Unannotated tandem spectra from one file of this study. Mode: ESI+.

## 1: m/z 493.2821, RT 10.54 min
strong (>30%): 413.3247 413.3312
medium (5-30%): 174.1326 413.2766 413.3279 414.3245 414.3277 414.3309 414.3341 415.3287

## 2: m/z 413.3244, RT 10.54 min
strong (>30%): 413.3247 413.3279
weak (<5%): 271.1538 333.2985 352.3354 366.3027

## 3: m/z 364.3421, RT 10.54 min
strong (>30%): 151.0976 151.0995 151.1015 347.3138 347.3168 347.3197 347.3227
medium (5-30%): 285.2808 348.3188 348.3247

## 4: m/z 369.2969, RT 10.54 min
strong (>30%): 369.2970 369.3000
medium (5-30%): 122.0694 335.2950
weak (<5%): 289.2984 329.7020

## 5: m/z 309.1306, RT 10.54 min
strong (>30%): 220.9048 309.1299 309.1327
medium (5-30%): 117.0911 132.9885 173.1019 185.0095 188.1523 230.8915 309.1272

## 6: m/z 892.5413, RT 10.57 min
strong (>30%): 105.0703 105.0719 892.5388
medium (5-30%): 105.0687 106.0380 177.1126 799.5056 892.5294 892.5482 892.5529

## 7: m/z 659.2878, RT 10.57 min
strong (>30%): 133.1052 659.2854 659.2894 659.2935
medium (5-30%): 200.2385 270.3191 377.2133 635.4436 659.2813 659.2975

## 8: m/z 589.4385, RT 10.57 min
strong (>30%): 115.0413 133.0870 177.1315 207.1009 221.0363 291.2396 442.3260 587.4024 589.4302 589.4340

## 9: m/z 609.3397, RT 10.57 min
strong (>30%): 609.3386 609.3424 609.3463
medium (5-30%): 147.1034 209.1573 530.1124 609.3347

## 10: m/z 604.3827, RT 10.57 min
strong (>30%): 177.1294 177.1315 207.1055 207.1077 263.1676 604.3829 604.3868
medium (5-30%): 121.0640 177.1273 178.1319

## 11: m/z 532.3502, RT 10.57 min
strong (>30%): 435.3709 452.3965
medium (5-30%): 133.0888 239.1498 436.3738 453.3987 453.4087
weak (<5%): 97.1006 121.1058 420.2123

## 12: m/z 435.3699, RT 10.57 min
strong (>30%): 200.2385 200.2430 270.3295
medium (5-30%): 200.2407 270.3165 270.3217

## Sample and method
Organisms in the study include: Penicillium atramentosum, Vibrio cholerae O1 biovar El Tor
MS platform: timsTOF fleX
Preparation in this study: LC-TIMS-MS/MS and MALDI-TIMS-qTOF imaging on a timsTOF fleX; samples at 1 mg/mL in methanol.
Method: timsTOF fleX
Data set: TIMSCONVERT Raw Data LC-TIMS-MS/MS MALDI-TIMS-qTOF-DD MAALDI-TIMS-qTOF-IMS
MassIVE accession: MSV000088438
